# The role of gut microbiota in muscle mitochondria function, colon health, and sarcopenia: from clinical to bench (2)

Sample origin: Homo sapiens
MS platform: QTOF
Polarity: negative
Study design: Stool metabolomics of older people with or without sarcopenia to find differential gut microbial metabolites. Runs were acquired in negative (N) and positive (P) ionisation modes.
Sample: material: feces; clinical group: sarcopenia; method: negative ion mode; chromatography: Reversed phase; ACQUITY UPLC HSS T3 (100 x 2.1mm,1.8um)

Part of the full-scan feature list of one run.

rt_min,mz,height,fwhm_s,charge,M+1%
4.08,330.928,1.3e3,3,-,-
4.09,349.119,1.4e3,4,-,-
4.10,245.139,1.6e3,3,-,-
4.12,101.061,6.1e3,3,1,6
4.14,335.160,1.3e3,6,-,-
4.19,266.030,2.4e3,3,-,-
4.19,221.045,1.9e3,3,-,-
4.20,265.108,2.1e3,3,-,-
4.25,548.270,1.7e3,2,-,-
4.25,485.275,9.5e3,2,1,19
4.27,101.061,1.1e5,3,1,3
4.27,271.191,2.7e3,3,-,-
4.27,259.049,1.3e3,3,-,-
4.27,183.064,1.3e3,3,-,-
4.28,165.041,3.0e3,4,-,-
4.28,289.905,2.1e3,3,1,14
4.28,315.123,1.3e3,3,-,-
4.33,165.072,2.3e4,3,1,9
4.33,121.082,1.5e4,3,1,8
4.33,293.103,1.4e3,3,-,-
4.36,323.113,2.9e4,2,1,12
4.36,483.953,1.3e3,3,-,-
4.37,386.108,4.3e3,3,1,20
4.37,368.098,3.0e3,3,1,24
4.37,157.087,1.9e3,32,-,-
4.38,335.160,1.2e3,2,-,-
4.39,361.128,2.4e3,3,-,-
4.40,150.002,1.8e3,4,-,-
4.40,291.127,1.4e3,5,-,-
4.41,278.990,2.1e4,3,1,11
4.41,235.000,1.9e4,3,1,9
4.41,174.997,4.5e3,3,1,10
4.41,245.139,3.2e3,3,-,-
4.42,187.098,1.2e4,3,1,9
4.43,483.259,1.8e3,3,1,26
4.44,503.191,7.3e3,3,1,23
4.44,305.150,1.2e3,3,-,-
4.44,337.176,2.6e3,3,1,20
4.44,261.161,2.3e3,3,-,-
4.46,495.259,4.2e3,3,1,22
4.48,489.212,2.0e3,3,1,26
4.49,235.139,4.7e3,3,1,15
4.49,329.103,1.4e3,4,-,-
4.49,121.029,5.5e3,3,1,8
4.50,493.243,1.4e3,3,-,-
4.53,261.161,1.4e3,3,-,-
4.56,355.157,1.6e3,4,1,29
4.57,389.124,2.4e3,3,1,24
4.58,159.103,5.5e3,23,1,10
4.58,347.160,1.4e3,4,1,21
4.59,349.176,2.2e3,6,1,18
4.60,209.949,1.6e3,17,-,-
4.61,317.150,1.3e4,3,1,16
4.61,91.056,3.4e3,3,-,-
4.64,219.846,6.6e3,37,-,-
4.65,257.819,4.9e3,38,-,-
4.66,221.844,4.1e3,37,-,-
4.66,225.927,1.2e3,37,-,-
4.67,530.259,2.1e3,3,1,22
4.67,527.285,1.3e3,2,-,-
4.67,503.240,1.2e3,2,-,-
4.68,255.822,4.8e3,38,-,-
4.68,267.160,1.2e3,3,-,-
4.69,389.123,2.5e3,3,1,22
4.72,591.318,7.4e4,5,1,25
4.72,654.312,7.1e3,4,1,32
4.72,689.285,2.8e3,5,1,34
4.72,627.292,1.8e3,5,1,36
4.73,589.302,2.3e4,5,1,28
4.73,691.298,4.6e3,3,1,29
4.73,652.297,2.8e3,5,1,37
4.73,243.124,2.4e3,3,-,-
4.74,593.333,7.7e4,4,1,25
4.74,656.328,8.4e3,4,1,28
4.74,629.306,1.6e3,4,1,33
4.74,317.150,4.9e3,3,1,17
4.74,199.097,4.4e3,3,-,-
4.74,257.129,1.8e3,3,-,-
4.74,155.107,1.6e3,4,-,-
4.74,380.146,1.5e3,3,-,-
4.78,623.342,1.9e3,6,1,32
4.79,493.243,2.1e3,3,1,24
4.79,289.111,1.9e3,3,-,-
4.80,382.161,3.7e3,3,1,18
4.81,319.166,2.4e4,3,1,14
4.88,219.845,6.5e3,18,-,-
4.89,221.843,4.0e3,18,-,-
4.89,549.233,6.7e3,3,1,24
4.91,259.816,1.6e3,18,-,-
4.92,257.819,5.2e3,18,-,-
4.93,255.822,5.3e3,17,-,-
4.93,297.134,2.2e3,3,-,-
4.93,301.144,1.7e3,3,-,-
4.93,138.019,1.3e3,14,-,-
4.93,364.139,1.2e3,3,-,-
4.94,489.212,2.2e3,3,1,26
4.96,479.264,1.4e4,3,1,22
4.96,542.259,3.1e3,3,1,27
4.96,465.284,2.6e3,2,1,28
4.96,515.240,2.5e3,3,1,24
4.99,481.279,1.2e4,3,1,24
4.99,201.113,3.6e3,3,-,-
4.99,517.255,3.2e3,2,1,22
4.99,544.274,2.7e3,3,1,27
4.99,273.077,2.0e3,4,1,21
4.99,269.175,2.7e3,3,1,21
5.03,209.949,1.9e3,14,1,18
5.07,479.265,2.7e5,3,1,22
5.07,542.260,1.3e5,3,1,19
5.07,515.241,3.1e4,3,1,20
5.07,959.535,2.4e4,2,1,46
5.07,577.231,1.1e4,3,1,20
5.07,640.105,6.8e3,3,1,25
5.07,501.246,2.6e3,4,1,24
5.07,564.240,2.4e3,3,1,26
5.07,593.256,2.1e3,3,1,27
5.07,644.100,1.8e3,3,1,26
5.07,981.515,1.4e3,2,1,57
5.07,580.205,1.3e3,3,-,-
5.07,599.212,1.2e3,3,-,-
5.08,604.128,2.1e3,3,1,27
5.15,305.081,3.0e4,3,1,7
5.15,313.108,3.3e3,4,1,20
5.15,376.103,3.0e3,4,1,23
5.15,351.180,1.9e3,3,1,19
5.16,563.252,2.0e3,3,1,24
5.16,590.148,1.2e3,3,1,29
5.17,465.285,5.3e4,3,1,20
5.17,528.280,1.9e4,3,1,21
5.17,501.261,7.6e3,3,1,22
5.17,628.123,2.2e3,2,1,24
5.17,626.125,2.1e3,2,-,-
5.20,503.190,1.3e3,4,1,29
5.21,726.381,1.4e3,3,1,41
5.21,762.357,1.4e3,3,1,33
5.22,789.376,1.4e3,3,1,41
5.23,171.103,2.4e3,39,-,-
5.24,221.843,4.4e3,107,-,-
5.24,473.216,1.3e3,3,1,27
5.25,141.868,1.5e3,57,-,-
5.28,407.279,4.9e3,3,1,25
5.28,443.256,1.3e3,3,1,31
5.29,199.805,5.1e3,170,-,-
5.29,179.071,2.9e3,3,-,-
5.29,188.071,1.2e3,3,-,-
5.31,127.077,1.6e4,3,1,7
5.32,115.077,1.4e4,3,1,6
5.34,231.063,2.4e3,3,-,-
5.34,234.037,1.7e3,3,-,-
5.34,311.899,1.2e3,4,-,-
5.35,149.061,2.3e5,3,1,5
5.35,309.901,1.3e3,4,-,-
5.36,479.264,2.3e4,3,1,23
5.36,542.259,2.9e3,3,1,27
5.36,515.240,2.0e3,3,1,30
5.36,307.050,1.2e3,3,-,-
5.37,173.118,7.4e3,25,-,-
5.40,465.285,3.9e3,3,1,25
5.44,219.845,7.4e3,108,-,-
5.48,255.822,6.1e3,108,-,-
5.50,405.263,1.9e3,3,1,27
5.53,174.997,1.8e3,3,-,-
5.56,473.217,2.2e3,4,1,21
5.64,170.997,4.4e3,4,-,-
5.64,345.228,3.3e3,3,1,21
5.65,172.994,1.5e3,4,-,-
5.67,403.269,1.6e3,6,1,22
5.69,259.816,2.0e3,108,-,-
5.69,129.092,1.2e3,34,-,-
5.72,195.811,9.3e3,165,-,-
5.74,364.941,1.4e3,3,-,-
5.75,204.100,2.6e4,3,1,10
5.75,470.275,1.7e3,3,1,32
5.76,407.280,1.8e4,3,1,19
5.76,197.808,1.1e4,159,-,-
5.76,443.256,5.3e3,3,1,20
5.77,227.129,5.4e3,3,1,10
5.80,242.176,5.6e3,3,1,11
5.82,391.175,2.3e3,3,1,26
5.85,360.108,9.8e3,3,1,17
5.85,297.113,5.4e3,3,1,19
5.85,333.089,2.6e3,3,1,24
5.87,517.243,2.5e3,3,1,26
5.87,493.198,2.0e3,3,1,31
5.87,514.283,1.9e3,3,1,34
5.87,520.217,1.3e3,3,1,40
5.87,405.264,7.5e3,3,1,22
5.87,407.279,2.4e3,4,1,26
5.87,441.240,1.9e3,3,1,28
5.89,329.233,4.8e3,5,1,20
5.97,257.819,5.9e3,108,-,-
5.97,146.966,1.6e3,155,-,-
5.99,301.201,3.5e3,3,1,19
6.02,464.301,1.5e4,3,1,21
6.02,378.118,1.9e3,3,1,24
6.02,315.123,1.7e3,3,-,-
6.02,149.061,1.5e3,3,-,-
6.06,229.145,6.4e4,3,1,8
6.06,251.126,2.3e3,3,-,-
6.06,211.133,2.3e3,3,-,-
6.06,354.009,1.7e3,3,-,-
6.06,330.086,1.2e3,3,-,-
6.07,448.305,1.8e3,3,1,22
6.10,187.134,7.0e3,30,1,12
6.10,185.118,2.2e3,46,-,-
6.11,465.248,2.4e3,3,1,21
6.13,287.222,1.5e3,2,-,-
6.17,161.036,3.7e3,4,-,-
6.17,443.256,2.2e3,3,1,26
6.18,407.279,8.3e3,3,1,24
6.22,129.092,3.1e3,3,-,-
6.24,249.015,1.3e3,5,-,-
6.25,459.238,2.3e4,3,1,19
6.25,522.233,6.6e3,3,1,23
6.25,495.213,1.4e3,3,1,33
6.28,457.222,2.1e3,4,1,31
6.31,405.264,2.4e4,3,1,17
6.31,441.240,5.0e3,3,1,23
6.41,367.157,2.5e3,4,1,21
6.44,471.241,2.0e4,4,1,19
6.51,487.236,2.1e3,4,1,24
6.52,470.229,1.6e3,5,-,-
6.52,192.958,1.2e3,89,-,-
6.56,143.108,2.0e3,35,-,-
6.60,225.926,2.1e3,148,-,-
6.68,223.028,4.6e3,3,-,-
6.68,255.160,2.0e3,4,-,-
6.68,497.347,1.2e3,3,1,36
6.69,239.060,5.4e3,3,1,19
6.73,201.149,6.7e3,31,1,13
6.76,199.134,2.1e3,54,1,19
6.78,219.977,2.8e3,174,-,-
6.79,501.248,3.7e3,3,1,25
6.79,498.288,2.4e3,4,1,29
6.79,477.203,1.7e3,3,1,27
6.81,209.949,9.0e3,48,1,16
6.86,289.107,1.3e3,3,-,-
6.89,407.280,4.9e4,3,1,18
6.89,815.565,5.4e3,2,1,47
6.89,61.989,4.9e3,4,-,-
6.89,492.256,1.2e3,3,-,-
6.90,443.256,1.7e4,3,1,21
6.90,470.275,7.9e3,3,1,27
6.90,391.285,3.9e3,3,1,25
6.92,469.226,3.2e4,4,1,21
6.96,448.306,7.4e3,3,1,26
7.00,143.108,3.0e3,3,-,-
7.02,471.241,3.3e4,4,1,19
7.04,257.176,1.3e4,3,1,14
7.07,783.575,1.3e3,2,1,44
7.08,391.285,1.5e4,3,1,19
7.08,451.305,9.6e3,3,1,20
7.08,427.261,5.2e3,3,1,20
7.09,553.318,2.1e3,5,1,35
7.15,448.306,4.6e3,3,1,25
7.17,293.175,1.8e3,4,1,26
7.20,217.003,3.9e3,174,-,-
7.20,157.123,2.0e3,36,-,-
7.21,391.283,1.3e3,3,-,-
7.23,389.269,9.8e3,3,1,22
7.25,427.214,2.0e3,5,1,22
7.29,215.165,7.1e3,21,1,12
7.31,209.949,9.3e3,21,-,-
7.32,222.952,1.5e3,166,-,-
7.34,197.906,1.6e3,21,-,-
7.35,213.149,1.7e3,56,-,-
7.36,211.946,1.4e3,21,-,-
7.37,313.238,1.9e3,3,-,-
7.39,245.895,2.4e3,20,-,-
7.40,243.899,6.9e3,20,-,-
7.40,210.950,1.3e3,22,-,-
7.45,391.285,5.1e4,3,1,16
7.45,427.261,9.9e3,3,1,20
7.45,454.279,1.8e3,3,1,27
7.45,552.126,1.2e3,3,-,-
7.46,783.575,2.8e3,2,1,49
7.46,476.261,1.3e3,3,1,27
7.50,389.269,4.7e3,3,1,21
7.51,449.289,2.1e3,3,1,22
7.54,391.285,5.8e4,3,1,17
7.54,427.261,1.3e4,3,1,20
7.54,783.575,3.8e3,2,1,55
7.54,424.246,1.7e3,3,-,-
7.54,552.125,1.4e3,3,1,28
7.55,476.261,1.3e3,3,1,30
7.57,437.240,1.2e4,3,1,20
7.57,61.989,9.9e3,4,-,-
7.57,410.221,3.4e3,3,1,22
7.58,374.244,3.8e3,3,1,23
7.58,434.265,2.1e3,3,1,33
7.58,436.335,1.2e3,4,-,-
7.59,239.128,1.4e3,4,-,-
7.60,209.949,7.7e3,4,-,-
7.64,424.246,1.1e4,3,1,38
7.65,389.269,3.5e4,3,1,18
7.65,779.544,2.9e3,3,1,40
7.65,449.290,1.9e3,4,1,41
7.66,471.242,8.2e4,4,1,17
7.67,493.222,1.7e3,6,1,29
7.69,157.123,3.9e3,3,1,13
7.73,473.218,3.5e3,2,1,25
7.73,449.172,1.3e3,3,-,-
7.74,313.238,2.8e3,3,1,19
7.74,437.340,1.2e3,3,1,27
7.75,436.336,2.3e3,4,-,-
7.78,493.357,1.4e3,3,1,52
7.83,313.237,2.0e3,3,1,24
7.85,408.251,1.4e3,3,-,-
7.87,171.139,2.7e3,28,-,-
7.87,389.268,1.5e3,3,-,-
7.88,229.181,4.8e3,32,-,-
7.89,209.949,1.0e4,18,1,13
7.92,197.906,1.9e3,26,-,-
7.94,216.880,1.3e3,97,-,-
7.95,227.165,1.6e3,46,-,-
7.95,141.017,1.3e3,173,-,-
7.98,538.186,1.2e3,6,1,34
7.99,438.262,3.4e4,3,1,15
8.02,450.261,2.3e3,3,1,24
8.03,245.895,3.2e3,24,-,-
8.06,243.899,9.0e3,24,-,-
8.11,427.261,3.4e3,3,1,23
8.12,391.285,1.1e4,3,1,20
8.12,451.305,5.9e3,3,1,25
8.12,783.575,1.2e3,3,1,47
8.15,438.262,6.5e4,3,1,14
8.15,538.186,2.3e3,4,1,31
8.15,877.529,2.0e3,3,1,41
8.15,523.238,1.7e3,4,1,24
8.15,241.217,1.6e3,4,-,-
8.21,523.308,2.2e3,7,1,37
8.23,209.949,7.4e3,5,-,-
8.23,185.154,1.9e3,19,-,-
8.29,783.577,1.4e5,3,1,45
8.29,391.285,1.2e5,4,1,18
8.29,427.262,8.7e4,3,1,16
8.29,454.280,1.7e4,3,1,20
8.29,476.264,4.7e3,4,1,26
8.29,805.557,2.9e3,3,1,49
8.29,449.242,1.6e3,4,1,23
8.30,491.210,2.5e4,2,1,28
8.30,61.989,1.0e4,5,-,-
8.32,434.266,2.8e3,4,1,21
8.33,134.895,2.7e4,8,1,9
8.33,425.245,1.5e3,4,1,26
8.33,576.301,1.4e3,3,1,29
8.34,389.268,2.8e3,4,1,28
8.34,452.264,1.3e3,3,1,25
8.35,436.337,1.6e5,4,1,39
8.35,499.332,8.2e4,3,1,37
8.35,536.261,2.5e4,3,1,47
8.35,873.679,2.4e4,2,1,88
8.35,472.312,3.5e3,4,1,42
8.35,550.328,3.1e3,3,1,42
8.36,521.313,2.5e3,4,1,50
8.36,315.253,1.3e3,4,-,-
8.36,896.664,1.2e3,3,1,45
8.40,118.919,3.6e3,127,-,-
8.42,185.154,2.4e3,16,-,-
8.46,464.277,2.9e3,3,1,22
8.47,243.196,2.9e3,17,-,-
8.54,209.949,5.7e3,15,1,15
8.56,245.895,2.5e3,28,-,-
8.60,243.899,7.1e3,28,-,-
8.60,197.906,1.6e3,28,-,-
8.62,225.926,1.3e3,16,-,-
8.67,255.232,1.5e3,4,-,-
8.68,452.278,5.9e4,3,1,17
8.68,905.561,2.8e3,3,1,38
8.69,552.201,3.3e3,4,1,36
8.69,537.254,1.5e3,5,1,28
8.77,448.282,9.5e3,3,1,19
8.77,554.344,2.2e3,4,1,29
8.77,557.318,1.4e3,4,1,24
8.78,271.227,3.5e3,3,1,18
8.82,239.067,1.6e3,4,-,-
8.83,209.948,3.1e3,28,1,16
8.84,537.323,1.9e3,7,1,34
8.87,477.227,1.2e3,7,-,-
8.88,455.247,5.4e4,5,1,18
8.89,295.228,1.6e3,3,-,-
8.94,257.211,1.2e3,42,-,-
8.98,478.292,2.9e3,4,1,26
9.02,199.170,1.8e3,40,-,-
9.03,436.282,2.4e3,4,1,23
9.23,114.934,2.1e3,165,-,-
9.26,297.243,8.2e3,3,1,20
9.27,375.290,1.6e4,3,1,20
9.27,751.585,1.2e3,2,1,45
9.27,411.266,1.2e3,3,-,-
9.34,243.899,3.3e3,22,-,-
9.35,568.360,1.2e3,4,1,29
9.37,245.895,1.2e3,18,-,-
9.39,462.297,5.0e3,4,1,22
9.51,146.966,1.6e3,81,-,-
9.55,213.186,1.4e3,35,-,-
9.56,199.170,1.4e3,4,-,-
9.60,205.160,2.1e3,3,1,13
9.74,116.929,5.8e4,168,-,-
9.74,375.290,1.7e4,5,1,19
